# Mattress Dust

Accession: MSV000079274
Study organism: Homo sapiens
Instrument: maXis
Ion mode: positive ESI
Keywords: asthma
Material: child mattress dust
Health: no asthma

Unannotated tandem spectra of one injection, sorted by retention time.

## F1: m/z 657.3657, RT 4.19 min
657.365[100%]

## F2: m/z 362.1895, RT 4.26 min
145.022[19%]|227.056[20%]|245.070[41%]|263.078[20%]|359.681[20%]|360.181[22%]|362.190[100%]

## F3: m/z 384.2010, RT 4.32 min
233.069[11%]|381.695[12%]|384.199[100%]

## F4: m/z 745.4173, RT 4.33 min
745.418[100%]

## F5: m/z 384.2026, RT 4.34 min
384.202[100%]|384.701[14%]

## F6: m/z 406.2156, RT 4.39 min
233.072[9%]|406.215[100%]

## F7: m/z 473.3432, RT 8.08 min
115.965[14%]|117.961[5%]|369.137[5%]|473.342[100%]

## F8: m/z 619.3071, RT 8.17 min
499.360[9%]|500.363[3%]|619.307[100%]

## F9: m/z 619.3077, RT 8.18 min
239.084[2%]|499.360[7%]|500.357[3%]|617.365[2%]|619.309[100%]

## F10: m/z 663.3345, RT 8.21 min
142.941[2%]|543.386[6%]|663.335[100%]

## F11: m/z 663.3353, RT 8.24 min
543.382[5%]|561.382[4%]|663.336[100%]

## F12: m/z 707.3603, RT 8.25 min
587.407[3%]|605.426[4%]|607.429[4%]|707.361[100%]

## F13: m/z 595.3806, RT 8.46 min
509.274[5%]|595.379[100%]

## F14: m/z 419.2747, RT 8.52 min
293.130[4%]|297.272[11%]|299.289[5%]|333.166[6%]|419.274[100%]

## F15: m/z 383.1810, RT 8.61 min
109.105[3%]|142.938[3%]|297.276[18%]|310.312[4%]|324.324[100%]|325.329[13%]|383.186[7%]

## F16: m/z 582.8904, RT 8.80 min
133.089[82%]|144.074[78%]|177.114[100%]|188.109[78%]|199.097[55%]|333.186[75%]|377.212[55%]

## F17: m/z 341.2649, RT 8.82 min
106.088[11%]|283.261[11%]|326.309[4%]|341.264[100%]

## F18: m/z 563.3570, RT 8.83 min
133.087[7%]|144.076[7%]|166.088[3%]|177.111[4%]|188.106[3%]|221.133[3%]|287.148[3%]|333.183[6%]|377.210[3%]|560.333[3%]|561.391[13%]|563.356[100%]

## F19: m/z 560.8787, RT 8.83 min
133.086[65%]|144.075[100%]|166.089[80%]|177.110[80%]|188.105[53%]|210.113[30%]|287.141[27%]|289.159[43%]|333.189[88%]|419.225[31%]

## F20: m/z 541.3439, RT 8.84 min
123.119[2%]|133.087[5%]|144.077[5%]|166.087[7%]|177.111[5%]|243.112[2%]|283.258[4%]|333.187[5%]|340.320[6%]|377.216[4%]|378.220[3%]|538.332[2%]|538.834[2%]|541.343[100%]

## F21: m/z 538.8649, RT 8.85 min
133.085[100%]|144.077[86%]|166.088[50%]|177.113[85%]|210.117[22%]|221.136[31%]|289.160[27%]|333.189[59%]|340.318[45%]|341.324[40%]|377.212[47%]|419.223[21%]|525.284[22%]

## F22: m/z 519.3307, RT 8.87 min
133.087[8%]|144.076[7%]|162.988[3%]|166.089[3%]|177.110[5%]|233.076[3%]|289.161[3%]|333.187[6%]|359.207[3%]|377.209[5%]|421.244[3%]|516.318[3%]|517.367[11%]|519.330[100%]

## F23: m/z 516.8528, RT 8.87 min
133.085[73%]|144.076[60%]|166.090[52%]|177.111[76%]|183.212[28%]|187.130[52%]|221.139[42%]|283.261[71%]|289.161[47%]|333.192[70%]|357.211[26%]|377.212[100%]|421.241[27%]|463.246[26%]

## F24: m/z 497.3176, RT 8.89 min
133.087[5%]|144.078[2%]|166.093[4%]|177.109[2%]|221.141[2%]|289.158[2%]|333.189[4%]|375.196[2%]|377.209[3%]|494.313[3%]|494.799[4%]|497.317[100%]

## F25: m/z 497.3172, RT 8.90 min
133.087[6%]|144.076[3%]|166.089[4%]|177.110[6%]|221.137[3%]|289.160[2%]|333.187[5%]|375.201[2%]|377.209[2%]|419.224[2%]|421.232[2%]|481.269[3%]|494.816[4%]|497.318[100%]

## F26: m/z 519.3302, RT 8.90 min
133.086[8%]|144.075[9%]|162.988[10%]|333.181[5%]|359.204[7%]|375.213[6%]|377.208[7%]|439.166[6%]|517.364[19%]|519.330[100%]

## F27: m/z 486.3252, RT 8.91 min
133.086[70%]|333.185[100%]|377.212[62%]

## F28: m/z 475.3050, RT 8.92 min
133.085[6%]|144.076[7%]|166.088[3%]|177.111[4%]|289.158[3%]|313.181[3%]|333.187[5%]|377.214[5%]|399.276[3%]|472.303[4%]|473.337[8%]|475.304[100%]

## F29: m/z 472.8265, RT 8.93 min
133.087[100%]|144.075[76%]|166.089[62%]|177.110[89%]|221.138[56%]|233.067[33%]|333.186[68%]|334.183[32%]|369.266[26%]|375.199[29%]|377.214[51%]|385.251[32%]|421.244[44%]|463.257[38%]

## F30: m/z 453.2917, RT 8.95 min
133.087[9%]|144.079[3%]|177.116[3%]|210.115[3%]|221.138[3%]|333.190[5%]|377.215[5%]|437.230[5%]|450.279[6%]|453.293[100%]

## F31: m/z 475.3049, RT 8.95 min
133.085[7%]|144.078[5%]|177.110[5%]|261.130[7%]|333.185[9%]|375.225[8%]|377.205[4%]|473.341[13%]|475.304[100%]

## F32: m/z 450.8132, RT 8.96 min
133.087[95%]|144.077[69%]|166.090[74%]|177.113[100%]|221.136[42%]|289.165[62%]|333.190[97%]|369.297[44%]|437.237[56%]

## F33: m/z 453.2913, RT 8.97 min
133.084[7%]|144.078[10%]|177.111[8%]|289.161[10%]|333.183[9%]|437.227[13%]|450.286[7%]|450.779[12%]|453.291[100%]

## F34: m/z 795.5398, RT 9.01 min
795.542[100%]

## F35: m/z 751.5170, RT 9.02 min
133.087[1%]|471.248[1%]|751.517[100%]

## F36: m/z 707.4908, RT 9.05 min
707.491[100%]

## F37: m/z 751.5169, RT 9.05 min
133.086[2%]|751.515[100%]

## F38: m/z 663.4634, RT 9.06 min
133.088[1%]|663.464[100%]

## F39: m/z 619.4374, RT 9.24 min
523.414[5%]|619.438[100%]

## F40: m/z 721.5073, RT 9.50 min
721.506[100%]

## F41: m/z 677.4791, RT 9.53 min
283.259[1%]|677.479[100%]

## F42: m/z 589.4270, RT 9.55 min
411.359[2%]|589.427[100%]

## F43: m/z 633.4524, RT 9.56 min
633.453[100%]

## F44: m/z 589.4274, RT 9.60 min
589.328[1%]|589.427[100%]

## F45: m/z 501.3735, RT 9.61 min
501.375[100%]

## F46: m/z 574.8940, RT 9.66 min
133.086[100%]|144.078[58%]|166.087[52%]|177.111[81%]|333.186[42%]|377.213[34%]

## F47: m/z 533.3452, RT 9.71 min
133.088[7%]|144.077[8%]|166.089[4%]|177.112[5%]|188.102[4%]|289.158[4%]|333.190[4%]|377.210[6%]|399.265[3%]|525.284[4%]|533.346[100%]

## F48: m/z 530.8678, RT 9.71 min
133.087[100%]|144.076[56%]|166.091[40%]|177.111[87%]|188.101[32%]|243.123[31%]|377.212[35%]|421.246[27%]|443.304[25%]|525.285[29%]

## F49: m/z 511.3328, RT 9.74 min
133.087[6%]|144.076[6%]|166.089[8%]|177.111[14%]|188.099[4%]|221.133[5%]|333.185[6%]|334.186[4%]|375.197[5%]|377.212[6%]|441.324[5%]|511.332[100%]

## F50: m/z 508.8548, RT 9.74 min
133.085[100%]|134.089[47%]|144.076[59%]|166.088[57%]|177.111[94%]|188.099[42%]|221.138[66%]|333.187[55%]|377.213[75%]|399.263[32%]|427.335[81%]

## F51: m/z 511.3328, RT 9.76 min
133.086[10%]|144.076[14%]|221.134[7%]|333.186[7%]|377.207[6%]|421.245[5%]|509.353[8%]|511.331[100%]

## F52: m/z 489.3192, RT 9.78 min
144.074[9%]|166.084[5%]|177.108[10%]|333.181[5%]|377.209[6%]|419.225[8%]|481.261[6%]|487.358[5%]|489.318[100%]

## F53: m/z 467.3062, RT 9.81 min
133.089[9%]|177.112[9%]|467.308[100%]

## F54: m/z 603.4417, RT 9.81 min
603.442[100%]

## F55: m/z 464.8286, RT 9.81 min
133.087[100%]|144.074[53%]|166.087[81%]|331.170[53%]|333.188[62%]|391.193[52%]|437.230[48%]

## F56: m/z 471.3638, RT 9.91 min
471.363[100%]

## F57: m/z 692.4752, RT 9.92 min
133.085[100%]|144.077[89%]|166.089[44%]|177.109[39%]

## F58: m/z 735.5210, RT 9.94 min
735.521[100%]

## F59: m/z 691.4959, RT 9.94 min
177.114[7%]|691.492[100%]

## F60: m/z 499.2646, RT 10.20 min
142.939[13%]|144.939[3%]|419.308[4%]|496.335[5%]|496.827[8%]|497.338[5%]|499.264[100%]

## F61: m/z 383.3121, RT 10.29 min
368.381[4%]|383.312[100%]

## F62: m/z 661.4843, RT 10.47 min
661.484[100%]

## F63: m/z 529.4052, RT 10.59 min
527.397[2%]|529.405[100%]

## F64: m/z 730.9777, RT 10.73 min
133.086[8%]|144.078[7%]|177.115[10%]|210.113[10%]|232.125[12%]|377.211[7%]|728.504[8%]|730.975[100%]

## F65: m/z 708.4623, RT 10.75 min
133.085[7%]|144.075[7%]|166.090[4%]|177.110[9%]|188.102[5%]|377.211[7%]|421.225[4%]|708.462[100%]

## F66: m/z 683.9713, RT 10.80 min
133.085[68%]|144.079[37%]|166.088[52%]|175.095[27%]|177.110[100%]|210.114[25%]|221.135[33%]|276.156[23%]|377.215[60%]|421.241[46%]|523.282[24%]

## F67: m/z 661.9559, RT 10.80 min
133.086[29%]|144.080[27%]|166.090[38%]|177.109[100%]|183.212[21%]|188.103[26%]|221.137[35%]|377.215[32%]|660.379[23%]

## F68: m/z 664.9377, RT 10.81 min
133.084[6%]|144.075[9%]|166.091[7%]|177.111[6%]|188.101[4%]|377.217[4%]|664.934[100%]

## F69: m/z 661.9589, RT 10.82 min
133.086[93%]|134.093[24%]|144.076[74%]|166.087[48%]|177.110[100%]|188.103[50%]|221.137[26%]|222.139[29%]|232.121[24%]|333.188[26%]|613.340[29%]|659.457[46%]

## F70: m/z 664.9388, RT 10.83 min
133.086[10%]|144.077[8%]|166.090[8%]|188.102[3%]|333.184[4%]|377.212[5%]|469.349[3%]|664.937[100%]

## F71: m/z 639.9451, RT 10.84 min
133.085[100%]|144.076[89%]|166.089[70%]|177.111[92%]|188.103[35%]|210.114[36%]|333.189[43%]|377.212[75%]|385.360[42%]|463.251[29%]|499.375[30%]

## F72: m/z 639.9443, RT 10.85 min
133.086[98%]|144.076[94%]|146.089[18%]|166.089[25%]|177.111[100%]|188.100[42%]|210.113[19%]|221.139[38%]|289.154[18%]|333.190[29%]|377.214[42%]|421.241[52%]|427.304[18%]|513.365[18%]

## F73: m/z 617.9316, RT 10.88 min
133.087[94%]|144.078[59%]|166.089[46%]|177.111[68%]|178.117[17%]|221.138[17%]|265.161[15%]|333.184[28%]|377.211[21%]|419.226[30%]|421.234[19%]|443.294[15%]|613.332[19%]|615.442[100%]

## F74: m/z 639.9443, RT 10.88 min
133.086[100%]|144.077[47%]|166.090[37%]|177.111[69%]|188.103[42%]|221.141[39%]|333.179[24%]|377.215[37%]|421.237[42%]

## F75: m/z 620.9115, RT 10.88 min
133.086[5%]|144.074[4%]|166.090[6%]|177.112[11%]|188.103[3%]|221.137[3%]|333.183[4%]|377.213[9%]|421.239[3%]|613.322[3%]|620.911[100%]

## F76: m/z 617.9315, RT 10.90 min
133.085[82%]|144.078[100%]|155.100[31%]|166.089[31%]|177.110[66%]|188.102[33%]|210.119[35%]|221.137[28%]|333.186[40%]|375.197[31%]|377.209[23%]|421.238[34%]|485.330[29%]|613.349[23%]

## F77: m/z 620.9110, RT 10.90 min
133.085[14%]|144.076[8%]|166.091[10%]|221.137[6%]|289.161[6%]|421.228[7%]|619.402[6%]|620.910[100%]

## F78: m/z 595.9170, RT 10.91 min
117.092[26%]|133.086[100%]|144.077[72%]|166.090[29%]|177.111[86%]|188.104[51%]|243.145[28%]|333.183[60%]|377.206[41%]|399.273[26%]|419.227[26%]|421.242[27%]|569.308[33%]

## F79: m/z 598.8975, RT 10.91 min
133.087[8%]|144.077[5%]|166.086[5%]|177.112[10%]|188.101[5%]|333.183[4%]|377.215[7%]|421.244[3%]|569.306[4%]|598.897[100%]

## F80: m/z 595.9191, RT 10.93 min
133.086[100%]|144.076[65%]|155.096[23%]|177.112[79%]|188.109[24%]|221.138[48%]|333.188[26%]|375.205[23%]|377.217[33%]|421.239[22%]|567.295[28%]|569.317[25%]

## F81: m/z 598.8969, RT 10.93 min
133.085[7%]|166.089[5%]|167.093[5%]|177.112[6%]|333.180[4%]|377.214[4%]|421.232[4%]|486.349[4%]|598.896[100%]

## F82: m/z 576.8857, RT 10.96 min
133.086[9%]|166.086[7%]|177.112[5%]|378.215[6%]|576.883[100%]

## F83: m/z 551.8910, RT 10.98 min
133.088[100%]|144.077[58%]|166.090[36%]|177.113[92%]|178.116[25%]|221.132[27%]|333.189[37%]|377.212[32%]|469.350[22%]|485.345[22%]|503.301[22%]|525.285[25%]

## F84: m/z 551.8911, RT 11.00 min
133.085[100%]|144.077[79%]|166.090[80%]|177.111[89%]|188.100[80%]|289.163[47%]|421.227[67%]

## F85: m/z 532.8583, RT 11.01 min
133.083[11%]|144.077[14%]|166.090[10%]|177.112[10%]|221.132[7%]|377.212[13%]|525.279[6%]|526.293[6%]|532.855[100%]

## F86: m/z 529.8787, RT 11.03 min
124.082[30%]|133.087[100%]|144.078[34%]|161.119[40%]|166.088[53%]|177.112[64%]|221.135[34%]|333.183[48%]|421.235[52%]|513.392[36%]|525.291[42%]|527.402[26%]

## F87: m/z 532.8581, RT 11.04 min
133.086[9%]|144.076[17%]|166.090[12%]|333.187[9%]|377.213[10%]|532.856[100%]

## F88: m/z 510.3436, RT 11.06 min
133.086[7%]|144.077[7%]|177.113[5%]|377.211[5%]|481.262[7%]|508.571[7%]|510.343[100%]

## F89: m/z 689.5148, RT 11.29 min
687.498[6%]|689.514[100%]

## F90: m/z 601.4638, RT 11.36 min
601.211[1%]|601.464[100%]
